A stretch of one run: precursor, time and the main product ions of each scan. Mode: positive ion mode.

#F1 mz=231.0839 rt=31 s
mass | RA
:-: | :-:
100.9435 | 6
101.0606 | 5
113.0597 | 5
123.0428 | 6
125.0548 | 5
127.0274 | 10
136.0718 | 6
145.0416 | 7
151.0737 | 6
167.1116 | 6
168.0380 | 5
181.0523 | 5
186.0398 | 5
199.0987 | 6
211.0694 | 7
212.9768 | 9
215.0855 | 13
231.0835 | 100

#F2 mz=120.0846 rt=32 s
mass | RA
:-: | :-:
91.0557 | 32
103.0557 | 100
107.0199 | 56
114.0254 | 64

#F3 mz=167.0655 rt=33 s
mass | RA
:-: | :-:
107.0461 | 5
113.0361 | 4
120.0806 | 100
121.0850 | 12
143.9998 | 6
150.0605 | 4
150.0921 | 4
154.0368 | 5
161.9975 | 4
167.0674 | 21

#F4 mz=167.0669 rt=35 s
mass | RA
:-: | :-:
84.9590 | 18
87.0464 | 10
90.0619 | 5
107.0844 | 8
120.0594 | 5
120.0797 | 57
121.0773 | 7
121.1053 | 12
123.0828 | 7
125.0605 | 5
135.0620 | 5
136.0538 | 7
141.0522 | 8
143.9956 | 18
144.0803 | 8
148.1104 | 6
150.0551 | 8
167.0681 | 100

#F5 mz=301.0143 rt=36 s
mass | RA
:-: | :-:
108.0682 | 6
151.0385 | 5
157.0819 | 5
159.0786 | 6
162.0746 | 4
171.0726 | 4
185.0805 | 19
186.0892 | 29
187.0842 | 5
202.1052 | 5
220.0457 | 7
221.0588 | 100
222.0623 | 14
223.0571 | 25
299.1212 | 5
301.0135 | 12

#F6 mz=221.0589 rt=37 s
mass | RA
:-: | :-:
100.9896 | 6
107.0567 | 7
112.9915 | 7
121.1012 | 8
124.0853 | 12
125.0520 | 8
159.0130 | 11
159.1192 | 7
160.0795 | 11
163.0629 | 11
165.0302 | 8
185.0793 | 56
186.0893 | 100
199.0753 | 8
200.1303 | 13
203.0930 | 8
204.1571 | 7
221.0606 | 68

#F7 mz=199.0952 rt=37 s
mass | RA
:-: | :-:
85.0587 | 8
112.0444 | 11
112.0732 | 7
121.0650 | 13
126.0272 | 7
126.0931 | 7
128.0217 | 8
135.0472 | 9
135.0759 | 12
135.9433 | 7
139.0752 | 17
152.0458 | 8
169.1002 | 8
175.0602 | 8
181.0205 | 7
181.0768 | 13
183.1127 | 7
199.0934 | 100

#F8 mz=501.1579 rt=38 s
mass | RA
:-: | :-:
115.0401 | 4
167.0729 | 5
221.0588 | 12
227.0958 | 6
241.0933 | 5
243.0398 | 19
245.0372 | 12
280.0876 | 5
281.1105 | 5
311.0303 | 5
322.9931 | 7
366.0906 | 6
378.1505 | 6
384.0541 | 7
415.9312 | 12
434.1060 | 5
498.1462 | 5
501.1578 | 100

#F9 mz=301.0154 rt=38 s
mass | RA
:-: | :-:
169.0641 | 5
185.0820 | 15
186.0913 | 30
204.0316 | 7
221.0594 | 100
222.0638 | 9
223.0564 | 21
301.0150 | 22

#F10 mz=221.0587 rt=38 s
mass | RA
:-: | :-:
108.0685 | 3
120.0793 | 3
131.0035 | 4
146.0648 | 3
146.9944 | 4
147.0311 | 3
165.0538 | 3
168.0713 | 4
174.0718 | 3
174.0994 | 5
179.0783 | 5
185.0794 | 24
185.1148 | 7
186.0902 | 36
187.0923 | 10
194.0177 | 3
197.0266 | 4
221.0606 | 100

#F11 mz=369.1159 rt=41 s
mass | RA
:-: | :-:
97.0577 | 10
107.0866 | 10
151.0680 | 9
151.0868 | 9
164.9865 | 9
179.0872 | 12
181.0983 | 9
211.0925 | 18
239.0892 | 13
253.0860 | 9
271.1075 | 10
272.0913 | 10
289.0499 | 10
308.0528 | 10
340.1538 | 10
367.0586 | 11
367.1266 | 14
369.1177 | 100

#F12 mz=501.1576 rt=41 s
mass | RA
:-: | :-:
137.0608 | 10
155.0725 | 10
163.0625 | 9
166.0519 | 10
167.0685 | 10
174.9656 | 8
241.0694 | 13
243.0394 | 38
244.0680 | 13
253.0435 | 9
257.0931 | 10
301.0107 | 8
317.0813 | 23
322.9996 | 32
324.9951 | 12
375.1590 | 10
387.0522 | 8
501.1600 | 100

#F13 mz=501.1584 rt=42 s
mass | RA
:-: | :-:
161.0318 | 9
167.0830 | 9
223.1177 | 8
243.0307 | 8
247.1087 | 12
253.0731 | 10
301.0152 | 10
301.0921 | 10
311.0570 | 7
317.0887 | 25
321.0769 | 8
326.0009 | 8
331.0309 | 9
358.9857 | 9
360.0712 | 10
369.1095 | 11
402.1320 | 10
501.1550 | 100

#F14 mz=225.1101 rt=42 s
mass | RA
:-: | :-:
107.0937 | 5
124.0472 | 7
147.0843 | 6
151.0642 | 5
161.0807 | 6
168.0585 | 5
169.0573 | 7
169.0814 | 4
175.1172 | 8
179.0608 | 7
181.0455 | 4
190.0412 | 7
190.9762 | 6
199.0323 | 5
206.0779 | 9
208.0529 | 5
209.1244 | 8
225.1098 | 100

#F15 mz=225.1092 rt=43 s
mass | RA
:-: | :-:
89.0616 | 3
97.0709 | 3
105.0459 | 3
123.0455 | 3
132.0816 | 4
139.0393 | 3
139.9556 | 4
151.0746 | 4
154.9412 | 3
164.1183 | 3
179.0531 | 3
180.0524 | 7
183.0143 | 5
203.0278 | 5
205.0755 | 8
208.0982 | 8
209.0769 | 4
225.1082 | 100

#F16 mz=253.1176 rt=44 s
mass | RA
:-: | :-:
97.0672 | 8
121.0389 | 25
129.0512 | 8
140.0753 | 9
155.0230 | 8
157.0830 | 9
166.0146 | 8
180.0649 | 8
182.0797 | 7
193.0535 | 7
195.1500 | 8
205.1133 | 7
208.9960 | 8
217.0899 | 7
235.1092 | 78
236.1086 | 10
251.1637 | 11
253.1206 | 100

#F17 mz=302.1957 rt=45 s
mass | RA
:-: | :-:
100.1070 | 7
102.0921 | 35
123.1156 | 8
157.0699 | 6
185.0839 | 13
186.0894 | 38
187.0988 | 11
191.0047 | 7
193.0855 | 7
203.0524 | 7
204.0300 | 8
204.0507 | 7
213.0534 | 12
218.1061 | 8
221.0584 | 100
222.0598 | 11
223.0554 | 22
302.1976 | 52

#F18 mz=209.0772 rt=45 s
mass | RA
:-: | :-:
99.0447 | 6
109.0281 | 7
135.1102 | 4
137.0197 | 6
138.0280 | 7
144.0265 | 6
149.0748 | 8
151.0375 | 5
162.0896 | 5
162.9958 | 6
165.0921 | 4
167.0693 | 13
175.0624 | 6
181.0850 | 10
182.0837 | 4
190.1193 | 6
191.1081 | 6
209.0774 | 100

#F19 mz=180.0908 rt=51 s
mass | RA
:-: | :-:
84.9609 | 9
118.0516 | 15
119.0369 | 10
127.0560 | 18
135.0635 | 12
136.0886 | 7
143.1076 | 19
144.0619 | 29
151.0695 | 10
156.0511 | 10
161.0612 | 6
162.0797 | 18
171.0841 | 100
171.1666 | 7
173.0501 | 5
180.0915 | 71

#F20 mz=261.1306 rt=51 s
mass | RA
:-: | :-:
86.0888 | 3
124.0449 | 2
125.0957 | 4
135.0535 | 2
143.1083 | 8
144.0664 | 2
149.0969 | 2
150.0695 | 2
171.0849 | 21
180.0894 | 41
181.0966 | 2
182.0882 | 2
199.0657 | 5
205.0829 | 2
207.0936 | 2
217.0773 | 3
235.0806 | 2
261.1322 | 100

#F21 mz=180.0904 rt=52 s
mass | RA
:-: | :-:
90.9417 | 7
115.0104 | 5
118.0424 | 16
127.0524 | 7
133.0276 | 7
137.0272 | 8
139.0321 | 6
144.0559 | 9
144.1116 | 5
151.0421 | 5
155.0565 | 7
159.0348 | 5
159.0495 | 6
162.0815 | 6
162.1203 | 6
171.0851 | 100
174.0851 | 7
180.0897 | 95

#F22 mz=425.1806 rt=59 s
mass | RA
:-: | :-:
95.0844 | 5
150.1003 | 7
217.0503 | 5
223.0873 | 5
239.0847 | 6
243.1198 | 9
265.0221 | 6
267.1147 | 16
267.1561 | 14
268.1182 | 5
280.1573 | 5
281.1191 | 5
331.1165 | 6
337.1278 | 6
347.1115 | 5
423.1308 | 8
423.2431 | 6
425.1761 | 100

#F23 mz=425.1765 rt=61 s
mass | RA
:-: | :-:
160.0486 | 4
187.0712 | 5
191.9814 | 6
225.1155 | 11
251.1236 | 4
263.0506 | 5
267.0867 | 5
267.1222 | 17
269.0917 | 5
281.0356 | 4
313.0943 | 5
327.1209 | 4
373.2438 | 6
379.1617 | 5
397.1755 | 5
405.1739 | 8
410.8755 | 5
425.1792 | 100

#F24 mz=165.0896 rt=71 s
mass | RA
:-: | :-:
84.9639 | 6
123.0800 | 100
127.0486 | 6
129.0562 | 4
133.0914 | 4
138.0384 | 6
147.0775 | 4
148.1176 | 21
162.0526 | 5
165.0911 | 43

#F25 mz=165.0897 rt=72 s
mass | RA
:-: | :-:
79.0519 | 4
95.0834 | 5
109.0567 | 5
114.9711 | 4
123.0061 | 9
123.0808 | 100
133.0510 | 5
136.0741 | 4
137.0309 | 5
143.0550 | 6
148.1084 | 17
149.1126 | 6
151.0497 | 5
162.0132 | 5
165.0864 | 16

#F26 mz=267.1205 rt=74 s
mass | RA
:-: | :-:
88.9310 | 7
113.0844 | 5
117.0576 | 6
136.0745 | 5
180.0576 | 7
185.1249 | 9
208.0508 | 7
208.0993 | 8
208.9148 | 7
209.0959 | 5
215.1348 | 8
225.0173 | 5
238.0781 | 7
240.9542 | 6
245.0422 | 12
248.1246 | 7
267.1212 | 100

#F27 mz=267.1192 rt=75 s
mass | RA
:-: | :-:
98.9750 | 6
124.0829 | 9
145.0297 | 9
165.0493 | 7
168.1081 | 7
174.9743 | 6
179.9690 | 6
183.0623 | 8
199.0305 | 6
202.0592 | 7
211.9932 | 6
220.0571 | 6
236.0801 | 6
244.9648 | 6
248.0592 | 6
250.0497 | 6
251.0917 | 10
267.1201 | 100

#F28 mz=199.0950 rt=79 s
mass | RA
:-: | :-:
79.0469 | 10
85.0278 | 10
90.9497 | 12
95.0826 | 9
97.0638 | 9
99.0423 | 23
121.0621 | 10
141.0558 | 9
141.9631 | 10
142.0423 | 9
146.0639 | 13
149.0598 | 8
165.1001 | 9
166.0605 | 16
181.0868 | 89
183.0844 | 8
192.9814 | 11
199.0934 | 100

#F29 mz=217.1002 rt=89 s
mass | RA
:-: | :-:
99.0456 | 17
127.0730 | 14
131.0000 | 8
141.0590 | 6
144.0837 | 19
145.0938 | 6
151.0033 | 7
155.1083 | 24
170.1516 | 18
181.0859 | 7
182.0929 | 8
183.1010 | 100
184.1051 | 6
191.0213 | 9
199.0541 | 15
201.1130 | 9
204.0638 | 7
217.1031 | 23

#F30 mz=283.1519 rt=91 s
mass | RA
:-: | :-:
85.0866 | 4
124.9928 | 6
133.0788 | 6
161.0117 | 4
178.1269 | 5
181.0268 | 5
185.0374 | 4
185.1371 | 6
215.1057 | 4
222.1500 | 6
223.0953 | 13
225.2170 | 5
227.0462 | 6
236.0611 | 7
264.1637 | 4
267.1398 | 4
281.1450 | 12
283.1522 | 100

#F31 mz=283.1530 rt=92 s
mass | RA
:-: | :-:
89.0562 | 11
123.0436 | 8
141.0683 | 7
151.0985 | 9
173.0983 | 13
177.0082 | 11
178.9990 | 8
184.0996 | 7
191.0601 | 10
195.1008 | 9
200.0549 | 9
219.0547 | 9
224.0971 | 9
246.1478 | 10
251.0697 | 10
260.0703 | 10
265.1210 | 8
283.1515 | 100

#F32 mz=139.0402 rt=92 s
mass | RA
:-: | :-:
97.0650 | 15
99.0229 | 5
111.0530 | 4
111.0788 | 5
121.0400 | 4
139.0381 | 100

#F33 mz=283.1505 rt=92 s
mass | RA
:-: | :-:
122.0650 | 9
147.1192 | 7
161.0882 | 6
169.1054 | 7
172.0790 | 6
179.0457 | 10
186.0660 | 8
203.0566 | 9
206.9852 | 6
223.0965 | 10
240.9940 | 9
264.1568 | 8
265.0678 | 7
265.1397 | 18
266.1520 | 11
269.0354 | 10
281.1317 | 9
283.1515 | 100

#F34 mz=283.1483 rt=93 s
mass | RA
:-: | :-:
125.0379 | 8
153.0714 | 8
163.0797 | 6
171.1214 | 9
173.0613 | 7
198.1171 | 7
208.0111 | 6
213.0396 | 7
213.1523 | 6
218.1176 | 8
244.9713 | 7
249.1407 | 8
255.0585 | 7
263.1732 | 9
265.1470 | 12
279.0925 | 10
281.1469 | 7
283.1474 | 100

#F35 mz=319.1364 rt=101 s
mass | RA
:-: | :-:
114.0723 | 3
115.0387 | 3
123.0790 | 3
127.0402 | 4
137.0591 | 3
165.0608 | 4
171.0901 | 3
179.0669 | 3
181.0638 | 4
188.1165 | 5
199.0272 | 3
206.0892 | 3
207.0478 | 3
216.0594 | 3
243.0807 | 5
261.1309 | 10
303.1435 | 8
319.1379 | 100

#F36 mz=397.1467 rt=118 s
mass | RA
:-: | :-:
147.0264 | 5
167.0673 | 10
168.0788 | 6
197.1128 | 7
209.0773 | 5
219.0612 | 5
234.0829 | 8
235.0931 | 6
239.1176 | 5
246.0407 | 5
251.0269 | 5
280.1722 | 5
290.1552 | 5
346.1207 | 5
363.1177 | 7
395.1823 | 8
395.2164 | 5
397.1473 | 100

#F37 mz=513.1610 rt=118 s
mass | RA
:-: | :-:
110.0667 | 10
123.0808 | 9
133.1030 | 10
168.0969 | 9
201.0773 | 9
237.1171 | 10
251.1297 | 32
255.0750 | 10
255.1214 | 12
259.0608 | 10
267.1210 | 11
282.1674 | 9
283.1503 | 27
355.0535 | 10
383.1853 | 9
437.1648 | 11
476.2512 | 11
513.1575 | 100

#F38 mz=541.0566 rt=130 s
mass | RA
:-: | :-:
156.0109 | 40
271.0314 | 100
272.0334 | 14
273.0265 | 8
281.1385 | 6

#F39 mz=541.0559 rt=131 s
mass | RA
:-: | :-:
156.0104 | 33
269.1381 | 6
271.0314 | 100
272.0359 | 11
273.0272 | 8
281.1328 | 6
283.1479 | 6

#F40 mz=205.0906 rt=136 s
mass | RA
:-: | :-:
81.0682 | 2
85.0280 | 2
113.0352 | 2
115.0378 | 2
123.0416 | 3
133.0461 | 2
135.0688 | 2
139.0505 | 4
141.0833 | 2
152.0110 | 3
161.0658 | 8
163.0247 | 7
169.0885 | 3
173.9532 | 2
183.0763 | 15
184.0777 | 2
190.0601 | 3
205.0898 | 100

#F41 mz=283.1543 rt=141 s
mass | RA
:-: | :-:
117.0904 | 9
119.0877 | 5
121.0613 | 5
155.1100 | 6
165.0896 | 8
176.1125 | 5
195.0898 | 5
199.1107 | 7
204.0747 | 5
247.1362 | 11
248.1368 | 4
265.1517 | 5
266.1474 | 5
267.1784 | 9
269.0909 | 7
273.0803 | 4
281.1313 | 7
283.1513 | 100

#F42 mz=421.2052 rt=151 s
mass | RA
:-: | :-:
138.0520 | 2
147.0784 | 2
173.0527 | 2
178.0714 | 2
178.1118 | 2
191.0700 | 3
194.0865 | 2
203.0656 | 2
204.0795 | 3
205.0986 | 3
213.1310 | 3
235.0865 | 3
249.1104 | 3
307.1127 | 2
360.1193 | 2
363.2048 | 16
364.2029 | 4
421.2053 | 100

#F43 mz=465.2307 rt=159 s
mass | RA
:-: | :-:
123.0449 | 2
137.0603 | 2
169.1198 | 2
175.0773 | 2
181.1278 | 2
191.0798 | 2
259.1052 | 1
275.1481 | 2
296.1051 | 2
315.6632 | 2
333.1820 | 2
366.1749 | 2
406.0790 | 2
407.2257 | 12
408.2311 | 2
409.2227 | 2
463.2083 | 2
465.2290 | 100

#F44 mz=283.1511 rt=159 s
mass | RA
:-: | :-:
80.0219 | 10
99.0491 | 6
101.0583 | 10
109.1039 | 7
123.0414 | 96
153.0912 | 7
156.0134 | 7
158.0317 | 6
165.0873 | 7
167.0721 | 9
184.0630 | 9
225.1162 | 13
247.1366 | 8
263.1334 | 15
265.1420 | 12
265.1714 | 6
281.1350 | 13
283.1494 | 100

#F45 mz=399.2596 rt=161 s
mass | RA
:-: | :-:
89.0609 | 100
103.0738 | 14
109.0276 | 12
133.0852 | 88
147.0986 | 27
175.1012 | 12
177.1141 | 47
191.1258 | 31
205.0849 | 11
251.1304 | 33
253.1311 | 13
266.1527 | 17
266.1789 | 12
341.2170 | 24
397.0793 | 12
397.1833 | 16
397.2203 | 16
399.2555 | 67

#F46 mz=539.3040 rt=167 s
mass | RA
:-: | :-:
151.0360 | 3
181.0499 | 35
182.0529 | 3
197.0787 | 5
199.0617 | 2
219.1002 | 4
267.1562 | 8
295.1491 | 2
325.0933 | 3
343.1024 | 6
537.2866 | 4
539.3035 | 100

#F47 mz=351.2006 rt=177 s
mass | RA
:-: | :-:
89.0586 | 27
133.0857 | 100
144.0747 | 65
155.1014 | 29
166.0941 | 25
167.0649 | 15
177.1132 | 61
188.1034 | 44
232.1474 | 18
256.0755 | 17
275.1299 | 21
276.0662 | 18
283.1733 | 16
291.1517 | 16
310.0916 | 38
347.1396 | 19
349.1594 | 65
349.1973 | 44

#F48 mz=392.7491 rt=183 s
mass | RA
:-: | :-:
80.0533 | 7
89.0596 | 66
133.0854 | 100
137.0594 | 8
144.0768 | 18
155.0976 | 20
164.1061 | 11
166.0920 | 22
168.1091 | 7
177.1113 | 53
188.1019 | 14
199.1260 | 25
210.1143 | 15
221.1366 | 20
265.1647 | 13
384.2341 | 11
384.7341 | 10
391.2013 | 12

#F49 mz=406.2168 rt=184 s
mass | RA
:-: | :-:
89.0590 | 4
133.0872 | 5
135.0977 | 2
144.0785 | 2
177.1131 | 3
188.1047 | 4
232.1288 | 2
233.0602 | 2
265.1550 | 2
279.0977 | 2
304.1295 | 2
333.2029 | 2
342.7013 | 2
395.2259 | 3
395.7168 | 3
403.7109 | 16
404.2071 | 5
406.2182 | 100

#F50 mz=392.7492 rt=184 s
mass | RA
:-: | :-:
80.0543 | 19
89.0587 | 100
102.0678 | 15
125.0635 | 12
133.0856 | 79
144.0795 | 21
155.0971 | 17
164.1049 | 13
175.0981 | 15
177.1119 | 45
188.1042 | 11
199.1249 | 22
210.1172 | 15
221.1388 | 34
243.1505 | 11
262.1632 | 10
384.2389 | 18
391.1834 | 28

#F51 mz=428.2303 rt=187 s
mass | RA
:-: | :-:
87.0449 | 2
89.0582 | 7
133.0846 | 4
144.0794 | 2
166.0889 | 6
177.1127 | 3
188.1021 | 4
210.1123 | 2
217.1043 | 1
232.0677 | 1
232.1285 | 4
417.2438 | 3
417.7426 | 3
425.2222 | 3
425.7238 | 12
426.2190 | 4
426.7188 | 2
428.2300 | 100

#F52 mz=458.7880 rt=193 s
mass | RA
:-: | :-:
89.0596 | 96
124.0809 | 10
133.0850 | 100
144.0784 | 22
155.0982 | 22
166.0905 | 19
177.1110 | 59
188.1048 | 28
199.1275 | 16
221.1402 | 26
232.1209 | 9
243.1519 | 10
254.1487 | 10
265.1604 | 11
353.2136 | 11
450.2809 | 22
457.1575 | 16
457.2340 | 17

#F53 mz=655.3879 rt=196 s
mass | RA
:-: | :-:
125.0987 | 1
148.0886 | 1
191.0731 | 1
319.0980 | 1
325.1982 | 1
335.2195 | 1
351.2121 | 4
366.2042 | 1
367.2130 | 1
429.1771 | 1
486.2700 | 1
652.3357 | 2
652.3785 | 1
652.4383 | 3
653.2219 | 1
653.3331 | 1
653.3732 | 3
655.3865 | 100

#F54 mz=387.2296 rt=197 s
mass | RA
:-: | :-:
80.0558 | 20
89.0598 | 100
115.0834 | 16
133.0868 | 65
144.0773 | 55
151.0836 | 18
155.0999 | 17
162.0662 | 17
166.0911 | 25
173.0967 | 40
177.0554 | 66
177.1101 | 55
188.1021 | 29
191.0779 | 22
195.1101 | 19
199.0921 | 17
209.1502 | 16
210.1124 | 23

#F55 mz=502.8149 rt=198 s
mass | RA
:-: | :-:
89.0604 | 69
124.0842 | 13
133.0847 | 100
134.0858 | 10
144.0768 | 19
166.0904 | 70
177.1124 | 89
188.1032 | 23
199.1214 | 13
210.1143 | 15
221.1375 | 41
232.1317 | 16
243.1507 | 25
265.1605 | 9
397.2281 | 8
481.2692 | 7
494.3005 | 14
501.2597 | 20

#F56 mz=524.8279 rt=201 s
mass | RA
:-: | :-:
87.0430 | 20
89.0605 | 86
124.0852 | 22
133.0852 | 100
144.0753 | 28
155.1001 | 32
166.0901 | 62
177.1120 | 77
181.0496 | 19
188.0994 | 46
199.1246 | 26
210.1156 | 29
221.1407 | 68
243.1574 | 20
254.1393 | 22
522.2770 | 20
523.2751 | 53
524.8212 | 20

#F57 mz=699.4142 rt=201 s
mass | RA
:-: | :-:
181.0569 | 1
192.0751 | 1
299.0771 | 1
335.0988 | 1
335.1754 | 1
337.1328 | 1
351.2124 | 1
359.1043 | 1
365.1978 | 1
391.1783 | 1
405.2007 | 1
512.6856 | 1
696.3133 | 1
696.4630 | 2
697.2843 | 1
697.3914 | 4
697.4653 | 1
699.4152 | 100

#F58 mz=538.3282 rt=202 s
mass | RA
:-: | :-:
87.0448 | 10
89.0593 | 70
102.0664 | 11
124.0802 | 16
131.0683 | 9
133.0854 | 100
146.0933 | 14
155.0992 | 52
175.0956 | 9
177.1134 | 96
199.1247 | 42
221.1382 | 35
243.1533 | 27
247.0884 | 13
535.2526 | 10
535.3049 | 14
536.2959 | 10
536.3331 | 9

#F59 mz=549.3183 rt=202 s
mass | RA
:-: | :-:
87.0428 | 16
89.0604 | 93
133.0854 | 100
144.0767 | 32
155.0972 | 13
166.0887 | 62
177.1115 | 86
178.1138 | 14
188.1045 | 41
210.1165 | 41
221.1385 | 36
232.1290 | 33
254.1434 | 41
265.1617 | 18
276.1507 | 21
295.6915 | 13
309.1903 | 16
547.2802 | 18

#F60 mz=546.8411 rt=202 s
mass | RA
:-: | :-:
87.0448 | 11
89.0596 | 100
124.0802 | 13
133.0852 | 94
144.0775 | 15
166.0892 | 34
177.1110 | 81
188.1023 | 51
199.1239 | 15
210.1155 | 16
221.1368 | 42
243.1505 | 24
254.1376 | 17
265.1681 | 14
309.1944 | 8
529.3290 | 9
545.2864 | 26
546.8417 | 10
